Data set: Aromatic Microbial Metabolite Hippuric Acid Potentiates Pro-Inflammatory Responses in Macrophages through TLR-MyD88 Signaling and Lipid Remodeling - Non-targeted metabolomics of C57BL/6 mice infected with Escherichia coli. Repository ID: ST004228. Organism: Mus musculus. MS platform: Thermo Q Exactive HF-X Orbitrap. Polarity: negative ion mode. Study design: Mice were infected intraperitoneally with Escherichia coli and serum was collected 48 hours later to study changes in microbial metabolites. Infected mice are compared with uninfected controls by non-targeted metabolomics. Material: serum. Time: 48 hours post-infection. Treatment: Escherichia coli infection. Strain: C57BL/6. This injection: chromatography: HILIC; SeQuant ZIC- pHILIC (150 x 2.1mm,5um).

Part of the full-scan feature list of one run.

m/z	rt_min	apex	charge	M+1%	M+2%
141.0921	1.77	1.9e6	-	-	-
185.0819	1.77	9.9e5	-	-	-
171.1027	1.77	8.4e5	-	-	-
481.3133	1.77	7.1e5	-	-	-
540.3102	1.77	5.5e5	-	-	-
87.0087	1.77	5.0e5	-	-	-
474.2630	1.77	3.8e5	-	-	-
137.0607	1.77	3.5e5	-	-	-
537.2821	1.77	3.3e5	-	-	-
300.1817	1.77	3.2e5	-	-	-
69.8156	1.77	3.0e5	-	-	-
271.1555	1.77	2.8e5	-	-	-
513.2263	1.77	2.6e5	-	-	-
574.3158	1.77	2.6e5	-	-	-
566.3463	1.77	2.5e5	-	-	-
229.2084	1.77	2.5e5	-	-	-
97.0658	1.77	2.4e5	-	-	-
507.2521	1.79	2.0e6	-	-	-
606.3433	1.79	1.6e6	1	38	-
174.9872	1.79	1.4e6	-	-	-
462.2717	1.79	8.7e5	-	-	-
199.0976	1.79	6.1e5	-	-	-
113.0607	1.79	6.0e5	-	-	-
162.0230	1.79	3.5e5	-	-	-
108.3113	1.79	2.5e5	-	-	-
117.0709	1.81	3.8e6	1	11	-
566.3259	1.81	3.0e6	1	31	-
520.3414	1.81	2.7e6	1	31	-
542.3259	1.81	2.1e6	1	29	-
483.2522	1.81	1.9e6	1	51	-
345.2072	1.81	1.8e6	1	28	-
602.3110	1.81	1.8e6	-	-	-
490.2943	1.81	1.7e6	-	-	-
125.0009	1.81	1.3e6	-	-	-
508.2600	1.81	1.3e6	1	38	-
377.2699	1.81	8.6e5	-	-	-
494.2657	1.81	7.9e5	-	-	-
447.2883	1.81	6.5e5	-	-	-
483.1167	1.81	5.9e5	-	-	-
512.2786	1.81	5.7e5	-	-	-
401.2184	1.81	4.2e5	-	-	-
242.0493	1.81	3.8e5	-	-	-
443.2572	1.81	3.6e5	-	-	-
598.3157	1.81	3.3e5	-	-	-
349.1420	1.81	2.9e5	-	-	-
108.8142	1.81	2.9e5	-	-	-
146.0925	1.81	2.9e5	-	-	-
445.2727	1.81	2.3e5	-	-	-
407.0067	1.81	2.2e5	-	-	-
115.0764	1.83	3.4e6	1	6	-
492.3101	1.83	2.8e6	1	28	-
180.0194	1.83	2.8e6	-	-	-
365.2334	1.83	1.8e6	1	25	-
496.2813	1.83	1.5e6	1	28	-
358.1696	1.83	1.4e6	-	-	-
455.2207	1.83	9.4e5	-	-	-
570.3418	1.83	8.7e5	-	-	-
203.0926	1.83	7.0e5	-	-	-
423.2522	1.83	6.4e5	-	-	-
151.0165	1.83	5.5e5	-	-	-
556.3461	1.83	5.1e5	-	-	-
241.1082	1.83	4.6e5	-	-	-
508.3410	1.83	3.9e5	-	-	-
188.9863	1.83	3.3e5	-	-	-
149.0607	1.83	3.2e5	-	-	-
145.0849	1.83	3.2e5	-	-	-
460.3283	1.83	3.1e5	-	-	-
305.1427	1.83	3.0e5	-	-	-
146.0909	1.83	2.8e5	-	-	-
109.3181	1.83	2.3e5	-	-	-
279.2181	1.83	2.2e5	-	-	-
461.2684	1.85	3.9e6	-	-	-
147.0663	1.85	3.7e6	-	-	-
152.9958	1.85	2.8e6	-	-	-
202.1086	1.85	1.8e6	-	-	-
178.5811	1.85	1.7e6	-	-	-
492.2500	1.85	9.4e5	1	36	-
550.3160	1.85	8.5e5	-	-	-
137.0243	1.85	8.1e5	-	-	-
214.1086	1.85	5.6e5	-	-	-
451.2469	1.85	4.8e5	-	-	-
568.3625	1.85	4.1e5	-	-	-
135.0920	1.85	4.0e5	-	-	-
491.2421	1.85	3.1e5	-	-	-
139.3340	1.85	2.8e5	-	-	-
69.8161	1.85	2.6e5	-	-	-
108.8152	1.85	2.4e5	-	-	-
236.0599	1.85	2.2e5	-	-	-
115.0399	1.87	2.3e6	-	-	-
170.0822	1.87	8.1e5	-	-	-
139.0846	1.87	7.8e5	-	-	-
157.0869	1.87	6.4e5	-	-	-
363.2309	1.87	4.6e5	-	-	-
254.1164	1.87	4.4e5	-	-	-
139.0229	1.87	3.3e5	-	-	-
247.1705	1.87	2.7e5	-	-	-
282.2433	1.87	2.6e5	-	-	-
488.2788	1.88	3.8e6	1	24	-
183.0663	1.88	3.3e6	-	-	-
554.3109	1.88	2.6e6	1	24	23
